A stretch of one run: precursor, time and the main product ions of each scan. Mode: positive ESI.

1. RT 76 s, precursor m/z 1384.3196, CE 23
BEGIN PEAKS
202.0892[100%]
202.9774[54%]
346.8431[48%]
763.6561[55%]
932.9042[57%]
1134.9796[71%]
END PEAKS

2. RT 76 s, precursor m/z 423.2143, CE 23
BEGIN PEAKS
59.4680[5%]
73.5144[5%]
78.1147[6%]
84.1635[5%]
107.7238[5%]
121.6217[5%]
202.0895[11%]
234.6444[5%]
423.2139[100%]
END PEAKS

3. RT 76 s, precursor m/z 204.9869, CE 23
BEGIN PEAKS
182.9298[9%]
204.9867[100%]
END PEAKS

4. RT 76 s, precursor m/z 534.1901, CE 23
BEGIN PEAKS
88.9721[43%]
142.1434[48%]
143.8240[46%]
228.9562[51%]
228.9691[100%]
453.4258[53%]
479.0542[57%]
END PEAKS

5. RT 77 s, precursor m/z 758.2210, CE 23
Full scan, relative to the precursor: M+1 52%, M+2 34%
BEGIN PEAKS
137.1089[5%]
149.0451[14%]
167.1360[5%]
178.7919[6%]
202.0775[37%]
221.0848[15%]
225.0433[9%]
228.9600[6%]
239.0954[23%]
281.0514[36%]
299.0619[100%]
341.0189[10%]
355.0701[50%]
359.0285[39%]
415.0371[49%]
429.0886[60%]
475.0013[6%]
503.1075[64%]
END PEAKS

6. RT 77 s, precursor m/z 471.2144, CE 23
BEGIN PEAKS
60.9792[15%]
202.0776[90%]
228.9703[21%]
245.9577[16%]
246.9733[15%]
247.2773[16%]
335.9849[17%]
381.8877[15%]
436.0266[17%]
471.2145[100%]
END PEAKS

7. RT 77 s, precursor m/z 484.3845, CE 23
BEGIN PEAKS
66.0926[17%]
88.9783[14%]
119.0734[18%]
122.1587[14%]
202.0778[100%]
203.0818[23%]
228.9673[19%]
452.7511[14%]
END PEAKS

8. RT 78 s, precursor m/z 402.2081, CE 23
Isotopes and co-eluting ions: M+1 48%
BEGIN PEAKS
60.0192[15%]
97.9135[13%]
202.0779[100%]
203.0815[21%]
256.9750[19%]
324.2187[14%]
END PEAKS

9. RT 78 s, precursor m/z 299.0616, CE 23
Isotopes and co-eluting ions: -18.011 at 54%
BEGIN PEAKS
57.0632[15%]
71.0443[16%]
146.0523[15%]
161.0859[18%]
202.0775[100%]
203.0838[16%]
209.0042[15%]
225.1279[31%]
299.0622[34%]
END PEAKS

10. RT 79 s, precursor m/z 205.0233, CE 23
BEGIN PEAKS
88.9782[14%]
106.1084[8%]
145.9093[9%]
202.0778[62%]
203.0815[10%]
205.0232[100%]
END PEAKS

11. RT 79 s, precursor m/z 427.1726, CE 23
BEGIN PEAKS
78.0340[21%]
82.1111[21%]
147.8976[24%]
202.0777[99%]
228.9607[23%]
264.7372[21%]
402.0338[17%]
427.1723[100%]
END PEAKS

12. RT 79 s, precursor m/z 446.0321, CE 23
BEGIN PEAKS
59.0494[18%]
84.0326[19%]
202.0778[100%]
234.9185[19%]
END PEAKS

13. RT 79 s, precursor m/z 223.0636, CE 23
BEGIN PEAKS
61.0286[19%]
109.0239[19%]
202.0778[100%]
203.0816[21%]
223.0638[97%]
END PEAKS

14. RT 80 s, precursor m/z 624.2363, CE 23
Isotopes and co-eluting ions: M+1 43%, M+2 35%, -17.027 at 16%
BEGIN PEAKS
93.0846[87%]
103.8669[84%]
113.0073[82%]
135.1287[77%]
145.0703[81%]
173.1312[78%]
179.9539[83%]
225.2838[95%]
465.5558[100%]
END PEAKS

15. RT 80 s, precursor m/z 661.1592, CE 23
BEGIN PEAKS
75.9740[65%]
87.9611[76%]
133.0866[100%]
185.1264[74%]
431.0880[76%]
639.0100[73%]
END PEAKS

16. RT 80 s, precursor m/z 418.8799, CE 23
BEGIN PEAKS
60.0321[70%]
165.8733[73%]
228.9647[100%]
229.2221[73%]
235.9877[79%]
257.1080[59%]
338.6797[68%]
395.1837[70%]
411.4633[74%]
END PEAKS

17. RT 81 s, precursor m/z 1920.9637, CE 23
BEGIN PEAKS
186.3342[16%]
203.0850[100%]
228.9695[17%]
233.3568[14%]
257.5594[16%]
263.6199[15%]
276.5004[16%]
331.9303[16%]
551.7729[15%]
598.2636[16%]
986.9910[17%]
1711.4554[17%]
END PEAKS

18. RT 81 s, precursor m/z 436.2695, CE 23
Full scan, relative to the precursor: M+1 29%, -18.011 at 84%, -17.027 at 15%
BEGIN PEAKS
55.7192[92%]
64.4080[94%]
72.9888[85%]
91.4907[100%]
207.4965[86%]
END PEAKS

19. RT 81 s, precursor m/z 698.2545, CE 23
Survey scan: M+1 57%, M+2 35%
BEGIN PEAKS
98.8704[73%]
210.9185[76%]
228.9711[99%]
325.2267[74%]
341.0310[80%]
369.1208[100%]
433.4382[74%]
512.3176[67%]
687.1152[81%]
END PEAKS

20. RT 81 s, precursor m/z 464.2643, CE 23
BEGIN PEAKS
92.0135[81%]
148.1447[86%]
149.8420[100%]
242.2354[76%]
278.9511[88%]
389.7276[89%]
461.5168[82%]
END PEAKS

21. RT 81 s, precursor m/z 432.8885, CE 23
BEGIN PEAKS
85.8700[78%]
209.9356[92%]
219.0225[100%]
287.3090[88%]
END PEAKS

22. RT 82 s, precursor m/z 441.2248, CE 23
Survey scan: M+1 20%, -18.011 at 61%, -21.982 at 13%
BEGIN PEAKS
81.0748[3%]
228.9684[6%]
441.2245[100%]
END PEAKS

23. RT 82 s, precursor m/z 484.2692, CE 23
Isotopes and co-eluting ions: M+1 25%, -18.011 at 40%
BEGIN PEAKS
65.0667[22%]
66.0395[21%]
83.9702[21%]
122.9173[27%]
160.1374[22%]
175.1345[21%]
228.9678[48%]
232.9396[23%]
256.2515[22%]
437.7979[23%]
484.2726[100%]
END PEAKS

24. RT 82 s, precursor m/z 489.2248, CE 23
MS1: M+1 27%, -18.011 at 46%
BEGIN PEAKS
53.9793[5%]
109.8837[5%]
204.2224[5%]
228.9602[7%]
243.1641[5%]
418.9951[8%]
489.2250[100%]
END PEAKS

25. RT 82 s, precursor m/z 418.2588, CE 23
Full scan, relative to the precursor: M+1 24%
BEGIN PEAKS
54.3738[100%]
79.9275[83%]
80.7066[82%]
89.4930[89%]
97.3408[96%]
115.7022[83%]
235.0332[83%]
296.3476[88%]
END PEAKS

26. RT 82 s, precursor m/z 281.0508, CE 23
BEGIN PEAKS
56.9519[29%]
97.0652[30%]
122.1625[27%]
228.1509[24%]
281.0514[100%]
END PEAKS

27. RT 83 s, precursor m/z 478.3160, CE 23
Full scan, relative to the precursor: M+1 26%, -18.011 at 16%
BEGIN PEAKS
56.0259[77%]
58.1113[80%]
62.1572[94%]
64.4275[78%]
100.6830[81%]
107.2783[100%]
161.1101[85%]
174.5862[87%]
180.5571[83%]
END PEAKS

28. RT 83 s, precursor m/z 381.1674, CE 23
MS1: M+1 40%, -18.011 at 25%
BEGIN PEAKS
91.8589[6%]
96.0168[5%]
130.1108[5%]
161.1346[5%]
210.9180[7%]
228.9636[6%]
237.0715[5%]
281.0122[5%]
381.1673[100%]
END PEAKS

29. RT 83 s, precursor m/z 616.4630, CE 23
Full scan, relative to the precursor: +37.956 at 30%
BEGIN PEAKS
152.8617[56%]
177.1116[76%]
202.0894[100%]
503.7891[69%]
505.7390[71%]
517.6035[64%]
END PEAKS

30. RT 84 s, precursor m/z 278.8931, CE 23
BEGIN PEAKS
65.9273[65%]
80.9479[100%]
82.9052[64%]
111.0539[58%]
117.1231[76%]
152.0423[59%]
202.9962[55%]
END PEAKS

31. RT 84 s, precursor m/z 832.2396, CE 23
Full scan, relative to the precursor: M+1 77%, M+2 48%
BEGIN PEAKS
190.8449[11%]
213.9742[9%]
221.0836[13%]
228.9652[23%]
239.0951[14%]
280.1377[9%]
281.0506[12%]
299.0618[37%]
315.3817[9%]
355.0695[100%]
359.0264[10%]
395.7827[11%]
415.0379[18%]
424.6818[14%]
429.0884[21%]
540.5983[17%]
542.5928[15%]
780.9975[11%]
END PEAKS

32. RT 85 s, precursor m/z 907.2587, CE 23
BEGIN PEAKS
96.0721[50%]
96.9221[100%]
221.0849[51%]
244.1236[47%]
355.0693[58%]
356.0699[56%]
430.0929[49%]
721.6718[44%]
773.3228[46%]
875.9642[45%]
END PEAKS

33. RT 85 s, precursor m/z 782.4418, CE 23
BEGIN PEAKS
228.9636[10%]
254.8242[13%]
256.8205[27%]
258.8190[11%]
312.7826[10%]
314.7789[20%]
316.7768[11%]
372.7380[37%]
374.7349[27%]
428.7014[15%]
430.6963[91%]
432.6932[100%]
434.6902[30%]
488.6551[44%]
490.6522[73%]
492.6501[25%]
546.6131[22%]
548.6106[71%]
550.6074[37%]
606.5687[31%]
608.5646[26%]
666.5267[10%]
END PEAKS

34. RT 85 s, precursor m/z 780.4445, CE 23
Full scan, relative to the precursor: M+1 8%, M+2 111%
BEGIN PEAKS
82.9449[5%]
196.8659[11%]
228.9663[11%]
254.8228[16%]
256.8204[20%]
312.7831[12%]
314.7786[17%]
370.7408[15%]
372.7382[30%]
374.7358[9%]
428.7004[27%]
430.6964[100%]
432.6936[43%]
486.6608[14%]
488.6549[65%]
490.6521[47%]
544.6168[8%]
546.6140[54%]
548.6105[51%]
604.5727[20%]
606.5673[31%]
664.5304[10%]
END PEAKS

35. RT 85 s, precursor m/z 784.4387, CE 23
BEGIN PEAKS
198.8628[14%]
228.9717[10%]
254.8238[11%]
256.8208[28%]
258.8174[19%]
314.7794[27%]
316.7768[18%]
372.7371[22%]
374.7352[36%]
376.7322[11%]
430.6968[41%]
432.6935[100%]
434.6905[82%]
488.6559[19%]
490.6519[63%]
546.6151[8%]
548.6107[43%]
550.6076[89%]
552.6058[34%]
606.5687[16%]
608.5657[33%]
610.5618[26%]
END PEAKS

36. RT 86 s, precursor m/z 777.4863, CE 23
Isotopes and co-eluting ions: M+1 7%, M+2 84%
BEGIN PEAKS
89.8668[33%]
131.8688[33%]
143.8674[34%]
224.9316[40%]
228.9676[100%]
428.6997[73%]
430.6986[63%]
432.4148[34%]
488.6552[76%]
546.6149[95%]
END PEAKS

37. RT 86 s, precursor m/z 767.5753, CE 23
BEGIN PEAKS
141.8976[36%]
161.2021[31%]
228.9664[100%]
231.8853[35%]
468.9190[36%]
END PEAKS

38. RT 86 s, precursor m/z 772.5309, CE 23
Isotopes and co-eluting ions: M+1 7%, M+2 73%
BEGIN PEAKS
167.0398[49%]
173.1316[47%]
228.9595[96%]
228.9733[100%]
270.7914[47%]
424.6792[82%]
448.3122[49%]
610.7273[51%]
628.7528[46%]
END PEAKS

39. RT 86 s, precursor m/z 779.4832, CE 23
BEGIN PEAKS
125.0048[17%]
133.1405[18%]
143.0972[21%]
228.9636[57%]
243.7983[17%]
254.8238[26%]
258.8189[21%]
314.7797[23%]
354.3184[19%]
372.7365[27%]
428.6988[24%]
430.6961[100%]
432.6943[50%]
488.6570[81%]
490.6521[41%]
496.1991[19%]
546.6138[98%]
548.6111[38%]
568.0283[16%]
606.5707[32%]
END PEAKS

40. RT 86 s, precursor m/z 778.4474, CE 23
BEGIN PEAKS
196.8657[10%]
202.0894[11%]
228.9591[8%]
254.8236[28%]
256.8213[17%]
312.7831[22%]
314.7792[10%]
368.7173[9%]
370.7419[41%]
372.7372[32%]
424.6792[8%]
426.6750[10%]
428.6993[93%]
430.6971[100%]
486.6615[40%]
488.6562[73%]
532.5950[7%]
544.6174[37%]
546.6151[97%]
602.5767[9%]
604.5718[45%]
661.6392[6%]
END PEAKS

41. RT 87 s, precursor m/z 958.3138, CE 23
BEGIN PEAKS
228.9642[24%]
370.7443[14%]
430.6982[26%]
432.6936[27%]
434.6905[22%]
490.6526[30%]
492.6509[18%]
546.6147[27%]
548.6097[86%]
550.6070[50%]
552.6085[13%]
604.5729[15%]
606.5693[35%]
608.5663[39%]
610.5601[20%]
664.5285[36%]
666.5243[100%]
668.5210[34%]
724.4822[22%]
726.4816[20%]
782.4437[23%]
784.4395[23%]
END PEAKS

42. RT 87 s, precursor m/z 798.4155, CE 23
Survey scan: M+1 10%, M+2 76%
BEGIN PEAKS
96.9217[57%]
98.9192[18%]
214.8370[15%]
228.9694[17%]
270.7978[20%]
272.7951[30%]
330.7544[15%]
388.7132[34%]
390.7087[35%]
430.6979[18%]
432.6942[21%]
444.6744[15%]
446.6707[85%]
448.6671[100%]
450.6649[26%]
490.6528[18%]
508.6221[29%]
562.5891[22%]
564.5834[68%]
566.5803[42%]
622.5440[16%]
624.5399[24%]
END PEAKS

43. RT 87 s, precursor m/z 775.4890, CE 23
BEGIN PEAKS
140.8512[28%]
156.9904[32%]
228.9631[100%]
489.6505[32%]
771.1996[33%]
END PEAKS

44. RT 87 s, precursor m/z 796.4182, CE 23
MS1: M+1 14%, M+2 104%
BEGIN PEAKS
96.9217[56%]
98.9191[16%]
202.0891[10%]
228.9696[15%]
256.8215[9%]
270.7983[21%]
272.7953[20%]
330.7532[9%]
386.7154[18%]
388.7115[45%]
430.6973[18%]
444.6738[37%]
446.6709[100%]
448.6677[58%]
488.6563[16%]
490.6522[15%]
548.6120[12%]
560.5895[12%]
562.5878[55%]
564.5845[54%]
620.5475[25%]
622.5420[26%]
END PEAKS

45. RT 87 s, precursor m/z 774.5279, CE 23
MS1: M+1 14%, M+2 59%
BEGIN PEAKS
130.0779[52%]
170.8392[48%]
294.9582[45%]
424.6783[100%]
500.9034[54%]
506.4006[50%]
540.5943[79%]
END PEAKS

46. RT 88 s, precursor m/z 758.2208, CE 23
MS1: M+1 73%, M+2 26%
BEGIN PEAKS
112.8958[8%]
149.0450[8%]
173.0640[6%]
186.8764[6%]
202.0894[11%]
221.0848[22%]
225.0419[8%]
228.9677[18%]
233.2964[6%]
239.0956[14%]
281.0511[42%]
299.0615[100%]
341.0181[12%]
355.0695[50%]
359.0280[42%]
388.7107[7%]
415.0371[42%]
429.0888[62%]
503.1068[75%]
635.3767[6%]
END PEAKS

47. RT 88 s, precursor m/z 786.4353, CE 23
BEGIN PEAKS
228.9637[33%]
256.8208[19%]
258.8186[22%]
304.2491[11%]
316.7765[11%]
374.7351[35%]
376.7330[25%]
430.6942[16%]
432.6932[95%]
434.6898[100%]
436.6885[29%]
488.6574[11%]
490.6530[45%]
548.6125[23%]
550.6082[73%]
552.6057[56%]
554.6024[17%]
597.8494[11%]
608.5673[18%]
610.5641[34%]
709.1442[12%]
723.8295[12%]
END PEAKS

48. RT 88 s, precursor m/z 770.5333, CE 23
BEGIN PEAKS
112.8957[52%]
202.0892[72%]
228.9556[34%]
228.9689[100%]
286.8911[37%]
288.7709[31%]
323.8363[35%]
496.4022[36%]
597.5858[40%]
600.5419[41%]
END PEAKS

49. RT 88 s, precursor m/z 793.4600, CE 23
BEGIN PEAKS
96.9223[39%]
99.8915[31%]
202.0893[60%]
202.9686[33%]
228.9698[100%]
322.9829[41%]
END PEAKS

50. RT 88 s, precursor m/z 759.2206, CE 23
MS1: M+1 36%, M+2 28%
BEGIN PEAKS
84.8741[11%]
128.1651[13%]
149.0453[25%]
221.0843[28%]
225.0428[12%]
281.0517[44%]
282.0516[24%]
295.1017[15%]
299.0616[100%]
300.0624[48%]
341.0176[15%]
355.0709[43%]
356.0704[30%]
359.0284[55%]
360.0297[14%]
382.4340[15%]
415.0377[40%]
416.0365[46%]
429.0887[42%]
430.0881[70%]
503.1079[38%]
504.1081[47%]
END PEAKS

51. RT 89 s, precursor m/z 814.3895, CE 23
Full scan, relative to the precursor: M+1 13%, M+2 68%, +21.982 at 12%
BEGIN PEAKS
96.9219[26%]
112.8957[100%]
114.8929[33%]
202.0892[12%]
228.9678[23%]
288.7690[16%]
388.7130[14%]
404.6872[27%]
406.6832[20%]
446.6707[28%]
448.6677[35%]
520.6022[19%]
522.6010[35%]
524.5982[19%]
562.5912[11%]
564.5861[19%]
566.5822[12%]
578.5610[12%]
580.5591[44%]
582.5582[18%]
638.5184[12%]
640.5132[11%]
END PEAKS

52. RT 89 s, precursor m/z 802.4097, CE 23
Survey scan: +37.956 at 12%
BEGIN PEAKS
96.9219[34%]
98.9190[27%]
228.9695[33%]
274.7917[17%]
276.7890[13%]
332.7498[20%]
381.0677[12%]
390.7104[23%]
392.7045[25%]
432.6954[25%]
434.6902[12%]
446.6713[22%]
448.6676[67%]
450.6642[100%]
452.6618[38%]
490.6515[14%]
510.6207[36%]
566.5823[56%]
568.5815[57%]
570.5750[20%]
624.5439[16%]
628.5360[13%]
END PEAKS

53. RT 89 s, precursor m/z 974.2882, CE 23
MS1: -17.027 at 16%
BEGIN PEAKS
112.8957[61%]
188.9072[20%]
203.0855[93%]
277.2775[21%]
344.0956[20%]
388.7132[21%]
446.6709[20%]
448.6685[42%]
508.6212[28%]
548.6096[24%]
562.5867[34%]
564.5819[81%]
566.5817[70%]
568.5818[19%]
622.5433[39%]
624.5410[47%]
664.5304[25%]
666.5251[27%]
680.5006[66%]
682.4961[100%]
684.4951[39%]
740.4557[33%]
END PEAKS

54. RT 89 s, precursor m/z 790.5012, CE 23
BEGIN PEAKS
134.1291[56%]
148.9281[38%]
185.8871[42%]
202.0893[81%]
228.9572[96%]
228.9720[100%]
233.2796[38%]
341.7844[39%]
410.0700[41%]
468.9575[45%]
683.0391[42%]
END PEAKS

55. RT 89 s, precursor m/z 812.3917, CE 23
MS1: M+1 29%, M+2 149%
BEGIN PEAKS
96.9218[24%]
112.8957[100%]
114.8931[20%]
148.1474[8%]
270.7976[10%]
286.7717[9%]
288.7693[15%]
311.9495[8%]
388.7120[17%]
402.6911[15%]
404.6878[22%]
444.6738[8%]
446.6711[30%]
448.6674[14%]
520.6028[36%]
522.6007[33%]
562.5889[25%]
564.5855[15%]
578.5615[31%]
580.5596[24%]
622.5436[10%]
638.5189[10%]
END PEAKS

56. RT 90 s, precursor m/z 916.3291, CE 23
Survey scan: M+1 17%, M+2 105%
BEGIN PEAKS
112.8956[100%]
114.8931[34%]
192.2220[32%]
193.8365[26%]
202.0893[65%]
566.5839[40%]
818.9252[31%]
END PEAKS

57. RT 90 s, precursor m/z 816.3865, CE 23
BEGIN PEAKS
96.9219[36%]
98.9190[22%]
112.8956[100%]
114.8929[81%]
228.9708[26%]
288.7688[30%]
388.7138[16%]
390.7087[21%]
404.6875[23%]
406.6833[45%]
446.6722[19%]
448.6679[41%]
450.6654[23%]
520.6044[14%]
522.6008[48%]
524.5970[44%]
526.5911[24%]
566.5814[21%]
580.5587[43%]
582.5552[79%]
584.5531[16%]
640.5139[28%]
END PEAKS

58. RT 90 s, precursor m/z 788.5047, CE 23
BEGIN PEAKS
112.8956[38%]
152.8957[28%]
192.0209[40%]
202.0893[64%]
228.9636[100%]
234.2173[31%]
335.0131[30%]
359.7981[37%]
434.6899[56%]
436.6878[63%]
455.7363[34%]
476.8580[32%]
492.6506[41%]
610.5659[38%]
612.5612[53%]
723.7396[35%]
END PEAKS

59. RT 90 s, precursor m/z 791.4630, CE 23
BEGIN PEAKS
90.0748[35%]
128.1297[36%]
202.0892[59%]
228.9699[100%]
290.2979[35%]
299.9046[39%]
405.3204[39%]
434.1103[38%]
444.6725[53%]
END PEAKS

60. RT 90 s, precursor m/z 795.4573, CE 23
BEGIN PEAKS
96.9217[33%]
202.0893[56%]
228.9575[58%]
228.9730[100%]
357.7357[30%]
410.8355[34%]
446.6688[35%]
562.5870[52%]
674.2719[28%]
END PEAKS

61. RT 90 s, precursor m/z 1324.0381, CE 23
BEGIN PEAKS
155.8301[5%]
202.0892[8%]
620.4395[6%]
682.4933[7%]
741.7927[5%]
778.4475[7%]
780.4457[19%]
782.4424[33%]
784.4388[17%]
786.4318[7%]
794.4193[16%]
796.4191[56%]
798.4146[100%]
800.4106[63%]
802.4056[11%]
812.3923[8%]
940.8025[5%]
970.2881[5%]
972.2869[11%]
974.2892[13%]
976.2791[9%]
994.2686[6%]
END PEAKS

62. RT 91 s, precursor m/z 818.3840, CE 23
BEGIN PEAKS
96.9219[30%]
112.8958[100%]
114.8932[85%]
202.0890[41%]
261.7463[19%]
288.7695[26%]
406.6843[29%]
446.6701[30%]
450.6641[45%]
510.6185[34%]
524.5977[62%]
526.5959[43%]
568.5792[28%]
582.5553[55%]
584.5515[55%]
642.5105[32%]
754.2595[24%]
END PEAKS

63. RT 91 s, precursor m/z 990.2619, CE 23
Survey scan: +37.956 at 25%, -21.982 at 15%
BEGIN PEAKS
112.8957[100%]
114.8932[86%]
202.0893[39%]
203.0703[21%]
206.9994[21%]
280.2533[20%]
282.8974[20%]
413.1571[22%]
448.6681[24%]
522.6018[27%]
564.5858[37%]
566.5835[26%]
580.5592[57%]
582.5560[42%]
624.5445[25%]
638.5156[26%]
682.4982[53%]
698.4742[50%]
700.4665[23%]
819.3038[21%]
893.4829[21%]
974.9319[24%]
END PEAKS

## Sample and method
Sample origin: Homo sapiens
Instrument: Thermo Orbitrap Exploris 240
Run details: strain: HFF-hTERT fibroblasts; time: 72 hours post infection; material: cultured fibroblast cells; treatment: mock infection; chromatography: Reversed phase; Phenomenex Kinetex C18 (100 x 2.1mm,2.6um)
Title: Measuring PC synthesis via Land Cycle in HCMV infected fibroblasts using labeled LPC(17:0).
